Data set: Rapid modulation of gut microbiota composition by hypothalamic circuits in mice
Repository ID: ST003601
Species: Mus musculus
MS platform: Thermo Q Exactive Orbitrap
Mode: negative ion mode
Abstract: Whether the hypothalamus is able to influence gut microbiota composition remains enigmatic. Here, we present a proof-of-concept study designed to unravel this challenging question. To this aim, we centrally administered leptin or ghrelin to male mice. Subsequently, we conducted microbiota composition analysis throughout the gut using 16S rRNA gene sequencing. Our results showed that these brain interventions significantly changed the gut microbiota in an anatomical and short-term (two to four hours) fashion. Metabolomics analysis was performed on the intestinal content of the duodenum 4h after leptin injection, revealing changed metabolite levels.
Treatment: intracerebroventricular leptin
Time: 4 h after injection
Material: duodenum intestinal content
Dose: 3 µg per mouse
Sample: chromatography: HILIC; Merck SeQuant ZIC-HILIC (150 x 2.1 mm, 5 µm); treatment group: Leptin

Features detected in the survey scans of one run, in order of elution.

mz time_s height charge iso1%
249.9423 669 8.8e4 - -
91.0171 669 8.2e4 - -
390.8708 669 5.7e4 - -
140.0365 669 5.7e4 - -
237.0885 673 5.5e5 - -
90.9813 673 3.5e5 - -
215.1404 673 1.5e5 - -
133.0234 673 1.4e5 - -
83.0256 673 1.1e5 - -
289.0678 673 4.8e4 - -
213.1250 673 4.6e4 - -
114.0209 673 4.3e4 - -
325.2388 673 4.1e4 - -
214.0242 676 3.0e5 - -
174.0999 676 8.2e4 - -
327.2332 676 8.0e4 - -
208.0548 676 6.9e4 - -
121.0055 676 3.3e4 - -
173.0940 679 3.0e5 - -
346.1622 679 2.1e5 - -
144.0313 679 6.4e4 - -
358.1731 679 4.7e4 - -
200.0935 679 3.5e4 - -
156.9918 682 7.8e5 - -
460.2051 682 1.2e5 - -
230.1149 682 1.1e5 - -
131.0725 682 5.9e4 - -
296.9816 682 5.5e4 - -
109.0420 682 5.1e4 - -
210.0779 682 4.7e4 - -
288.1199 685 4.3e5 - -
187.1096 685 4.3e5 - -
176.0008 685 4.0e5 - -
361.1733 685 3.4e5 1 16
86.0001 685 3.2e5 - -
68.9958 685 3.1e5 - -
388.1839 685 2.4e5 - -
146.9671 685 2.2e5 - -
190.9293 685 2.1e5 - -
134.8664 685 1.8e5 - -
182.9978 685 1.3e5 - -
82.9724 688 8.2e5 - -
195.0517 688 3.9e5 - -
171.0785 688 2.3e5 - -
144.0677 688 9.8e4 - -
180.0167 688 8.4e4 - -
137.0368 688 8.0e4 - -
400.2792 688 7.4e4 - -
401.2913 688 7.2e4 - -
308.0986 688 6.4e4 - -
135.0325 692 7.1e5 - -
178.9736 692 4.4e5 - -
201.1252 692 2.2e5 - -
453.2859 692 6.7e4 - -
112.9810 695 5.5e5 - -
112.9797 695 3.4e5 - -
104.9551 695 1.7e5 - -
246.9600 695 1.6e5 - -
267.0983 695 1.4e5 - -
442.8941 695 9.6e4 - -
156.0292 695 7.1e4 - -
102.9579 698 5.5e5 - -
414.0433 698 5.1e5 - -
127.0025 698 3.7e5 - -
482.0303 698 3.1e5 - -
330.9635 698 2.6e5 - -
238.9320 698 2.2e5 - -
262.9758 698 2.2e5 - -
62.2413 698 1.7e5 - -
84.9912 698 1.5e5 - -
306.9191 698 1.2e5 - -
91.9906 698 1.1e5 - -
194.9894 698 1.1e5 - -
336.9296 698 9.0e4 - -
346.0560 701 7.1e5 1 11
91.0274 701 4.1e5 - -
157.0128 701 3.9e5 - -
170.9453 701 1.5e5 - -
550.0174 701 9.7e4 - -
374.9069 701 9.6e4 - -
403.3070 701 4.9e4 - -
304.2363 701 4.7e4 - -
333.9383 704 8.1e4 - -
265.9505 704 7.4e4 - -
144.9245 704 6.6e4 - -
213.1249 704 4.5e4 - -
90.9807 708 4.1e5 - -
391.0162 708 3.1e5 - -
228.0812 708 1.9e5 - -
412.9982 708 1.7e5 - -
208.0830 708 9.7e4 - -
125.0368 708 7.3e4 - -
222.9842 708 6.0e4 - -
264.9343 708 4.9e4 - -
323.0287 711 7.7e5 1 15
199.9700 711 5.3e5 - -
127.0526 711 4.0e5 - -
68.9957 711 3.2e5 - -
129.9769 714 6.9e5 - -
91.0178 714 1.0e5 - -
261.0226 714 7.1e4 - -
74.0249 717 6.7e5 - -
372.1891 717 1.4e5 - -
257.0753 717 1.1e5 - -
120.0137 717 6.7e4 - -
239.0776 717 6.5e4 - -
109.0419 717 5.9e4 - -
189.0137 721 7.9e5 - -
216.0241 721 5.0e5 - -
193.0360 721 4.9e5 - -
114.0208 721 4.2e5 - -
105.0398 721 3.9e5 - -
240.0105 721 2.7e5 - -
164.0399 721 1.8e5 - -
72.0092 721 9.6e4 - -
224.0781 721 5.1e4 - -
155.0475 721 4.8e4 - -
308.0989 721 4.8e4 - -
147.0505 721 4.7e4 - -
205.0360 721 3.7e4 - -
108.0436 724 6.3e5 - -
217.0835 724 3.3e5 - -
238.9942 724 2.0e5 - -
154.9998 724 1.8e5 - -
358.1733 724 1.7e5 - -
345.1783 724 9.7e4 - -
516.1877 724 9.5e4 - -
124.0085 724 7.2e4 - -
331.1623 724 6.5e4 - -
465.2835 724 5.7e4 - -
144.0465 724 5.1e4 - -
117.0571 724 4.3e4 - -
129.0318 724 3.8e4 - -
166.0154 724 3.8e4 - -
173.0576 724 3.6e4 - -
287.1356 724 3.6e4 - -
137.0419 727 7.5e5 - -
149.0467 727 4.1e5 - -
200.0185 727 4.1e5 - -
90.9811 727 3.9e5 - -
207.0451 727 3.8e5 - -
91.0274 727 3.3e5 - -
222.0000 727 2.3e5 - -
217.0081 727 2.1e5 - -
246.1097 727 1.6e5 - -
66.0098 727 1.1e5 - -
90.9862 727 8.0e4 - -
139.0048 727 5.3e4 - -
126.9062 727 5.2e4 - -
90.9819 730 2.5e5 - -
361.1732 730 1.9e5 - -
505.2258 730 1.8e5 - -
566.2778 730 1.1e5 - -
347.1573 730 9.3e4 - -
135.9722 730 8.4e4 - -
306.9812 730 6.0e4 - -
82.9465 730 5.1e4 - -
302.1359 730 4.7e4 - -
218.9640 733 2.1e5 - -
172.9587 733 1.6e5 - -
142.9829 733 1.3e5 - -
374.1680 733 6.4e4 - -
68.9958 737 3.9e5 - -
216.0994 737 3.7e5 - -
432.1739 737 1.8e5 - -
214.0491 737 1.6e5 - -
182.9805 737 1.1e5 - -
418.1946 737 7.3e4 - -
138.0320 737 3.9e4 - -
202.0841 740 5.8e5 - -
251.1071 740 3.0e5 - -
247.0934 740 2.7e5 - -
83.0256 740 1.4e5 - -
347.0400 740 1.1e5 - -
229.0117 740 8.7e4 - -
403.1837 740 6.8e4 - -
226.9968 740 6.7e4 - -
281.2486 740 4.2e4 - -
162.0784 740 3.9e4 - -
311.2228 740 3.6e4 - -
84.9518 740 3.0e4 - -
317.1467 743 5.1e5 - -
435.1189 743 3.6e5 - -
157.0128 743 1.0e5 - -
82.9546 743 6.7e4 - -
475.1617 743 6.0e4 - -
185.0131 743 4.5e4 - -
185.0575 743 4.2e4 - -
134.0009 743 4.0e4 - -
190.0190 743 2.9e4 - -
430.1949 743 2.8e4 - -
156.0057 743 2.2e4 - -
126.9372 746 7.4e5 - -
230.0341 746 5.1e5 - -
203.0680 746 2.0e5 - -
235.9538 746 1.6e5 - -
188.9825 746 1.4e5 - -
208.9351 746 1.1e5 - -
436.1508 746 6.8e4 - -
157.9772 746 6.0e4 - -
125.0005 746 3.6e4 - -
666.1627 746 2.6e4 - -
238.0682 750 2.7e5 - -
66.0097 750 1.0e5 - -
243.0600 750 1.0e5 - -
344.1573 750 9.7e4 - -
260.0497 750 6.7e4 - -
119.9482 750 5.9e4 - -
228.0993 750 5.4e4 - -
197.0230 750 5.0e4 - -
162.0500 750 4.4e4 - -
359.1572 750 3.7e4 - -
210.9323 750 3.6e4 - -
228.9793 750 3.5e4 - -
68.9958 753 4.4e5 - -
116.0728 753 4.3e5 - -
300.0490 753 2.6e5 - -
331.1257 753 2.5e5 - -
71.0139 753 2.1e5 - -
233.0780 753 1.7e5 - -
304.1147 753 1.4e5 - -
137.1055 753 8.8e4 - -
116.9298 753 6.9e4 - -
131.0918 753 6.6e4 - -
183.0052 753 5.5e4 - -
242.0759 756 5.2e5 - -
91.0277 756 3.3e5 - -
133.0205 756 9.6e4 - -
84.0097 756 5.6e4 - -
98.9498 756 5.0e4 - -
313.0984 756 3.9e4 - -
168.9821 756 3.6e4 - -
236.0052 756 3.4e4 - -
98.0256 756 3.2e4 - -
143.0361 759 6.1e4 - -
282.0358 763 6.6e5 - -
78.9590 763 1.5e5 - -
490.2147 763 1.2e5 - -
140.0128 763 1.2e5 - -
303.1311 763 1.1e5 - -
103.0048 763 5.9e4 - -
134.0009 763 5.3e4 - -
115.0161 763 2.7e4 - -
246.1095 766 4.2e5 - -
451.2671 766 3.1e5 - -
487.2154 766 2.9e5 - -
152.9970 766 5.0e4 - -
121.0055 766 4.1e4 - -
317.0104 766 4.0e4 - -
166.0157 766 3.6e4 - -
232.0942 769 7.9e5 - -
135.0325 769 7.6e5 1 5
274.1041 769 3.9e5 - -
276.1199 769 2.9e5 - -
312.0255 769 1.4e5 - -
133.0102 769 1.3e5 - -
182.9977 769 1.3e5 - -
182.9816 769 1.2e5 - -
505.2256 769 1.2e5 - -
295.0895 769 9.9e4 - -
137.0256 769 8.0e4 - -
187.0985 769 6.7e4 - -
159.0674 769 6.5e4 - -
215.1403 769 5.1e4 - -
295.2278 769 4.8e4 - -
173.0829 769 4.4e4 - -
132.0679 769 4.0e4 - -
156.0676 769 3.9e4 - -
157.0377 769 3.7e4 - -
115.0050 772 5.6e5 - -
68.9958 772 3.8e5 - -
232.9316 772 2.1e5 - -
187.9426 772 2.0e5 - -
261.0284 772 1.9e5 - -
133.0208 772 1.7e5 - -
229.9375 772 1.1e5 - -
229.0055 772 9.4e4 - -
572.0805 772 4.9e4 - -
203.0832 772 3.0e4 - -
273.0378 775 8.2e5 - -
175.0733 775 7.0e5 - -
142.9763 775 6.0e5 - -
164.9580 775 5.6e5 - -
194.9472 775 3.3e5 - -
248.9221 775 2.0e5 - -
216.9289 775 1.6e5 - -
334.1256 775 1.2e5 - -
232.9444 775 1.2e5 - -
336.5955 775 1.2e5 - -
254.0154 775 1.1e5 - -
360.1528 775 9.3e4 - -
514.2833 775 7.5e4 - -
176.9370 775 6.9e4 - -
249.9423 775 6.2e4 - -
382.1738 775 5.4e4 - -
88.9886 775 4.2e4 - -
145.0154 775 3.6e4 - -
158.0470 775 3.5e4 - -
384.0830 775 3.3e4 - -
216.0994 779 6.3e5 - -
86.0001 779 3.1e5 - -
301.1308 779 3.0e5 - -
189.0525 779 1.8e5 - -
62.9854 779 3.6e4 - -
127.0050 779 3.6e4 - -
134.8663 782 2.4e5 - -
66.0097 782 1.5e5 - -
154.9294 782 7.7e4 - -
290.0992 782 7.5e4 - -
191.0205 782 7.3e4 - -
259.0222 782 6.1e4 - -
173.0577 782 4.4e4 - -
153.0316 782 4.0e4 - -
132.9746 782 3.8e4 - -
156.0063 782 3.3e4 - -
276.1200 785 3.7e5 - -
148.0450 785 3.3e5 - -
233.0782 785 3.0e5 - -
363.1520 785 2.6e5 - -
413.1789 785 2.4e5 1 17
339.1163 785 1.7e5 - -
333.1418 785 1.5e5 - -
196.0551 785 1.3e5 - -
169.0515 785 1.2e5 - -
146.9397 785 1.1e5 - -
437.2519 785 9.4e4 - -
157.9773 785 7.0e4 - -
412.1838 785 6.9e4 - -
130.9586 785 6.2e4 - -
396.1373 785 4.8e4 - -
164.0293 785 4.6e4 - -
233.9360 785 4.1e4 - -
124.0085 785 4.0e4 - -
221.9032 785 3.6e4 - -
91.0285 788 2.4e5 - -
180.9740 788 1.2e5 - -
321.0875 788 1.2e5 - -
452.1456 788 1.1e5 - -
224.0416 788 8.3e4 - -
96.9611 788 8.1e4 - -
88.0045 788 6.1e4 - -
267.9526 788 5.5e4 - -
313.2387 788 5.1e4 - -
63.9926 788 4.8e4 - -
119.9483 788 4.2e4 - -
226.0653 788 4.2e4 - -
180.9319 788 4.0e4 - -
84.9437 788 3.5e4 - -
196.8950 788 3.4e4 - -
175.0257 792 2.5e5 - -
268.0784 792 1.5e5 - -
182.9829 792 1.4e5 - -
126.0321 792 1.1e5 - -
154.9998 792 1.1e5 - -
96.0099 792 7.0e4 - -
159.9731 792 5.7e4 - -
418.1942 792 5.1e4 - -
162.9835 792 5.1e4 - -
180.0166 792 4.9e4 - -
434.1894 792 4.8e4 - -
220.9627 792 3.8e4 - -
281.2487 792 3.5e4 - -
82.9466 792 3.2e4 - -
246.1095 795 5.7e5 - -
202.0841 795 2.3e5 - -
129.9770 795 1.8e5 - -
181.9482 795 1.2e5 - -
133.0219 795 1.1e5 - -
217.9922 795 1.0e5 - -
260.0885 795 9.1e4 - -
160.8431 795 4.4e4 - -
69.0095 795 3.7e4 - -
107.9951 795 3.6e4 - -
143.0725 795 3.0e4 - -
188.0686 798 5.6e5 - -
330.1420 798 4.3e5 - -
90.9812 798 3.8e5 - -
399.2753 798 2.7e5 - -
317.1103 798 2.3e5 - -
289.1153 798 1.7e5 - -
306.1307 798 1.4e5 - -
371.2666 798 1.1e5 - -
178.9782 798 7.1e4 - -
327.2332 798 7.1e4 - -
233.9305 798 7.0e4 - -
453.3044 798 4.8e4 - -
237.0621 798 2.5e4 - -
390.1631 801 1.9e5 - -
150.9990 801 9.2e4 - -
538.2992 801 7.0e4 - -
90.9863 801 4.8e4 - -
158.0469 801 3.2e4 - -
370.0887 804 3.4e5 1 11
91.0271 804 3.2e5 - -
354.0725 804 1.7e5 - -
255.0098 804 7.6e4 - -
362.0508 804 6.6e4 - -
325.2387 804 3.9e4 - -
192.0676 804 3.6e4 - -
273.0200 808 5.3e5 - -
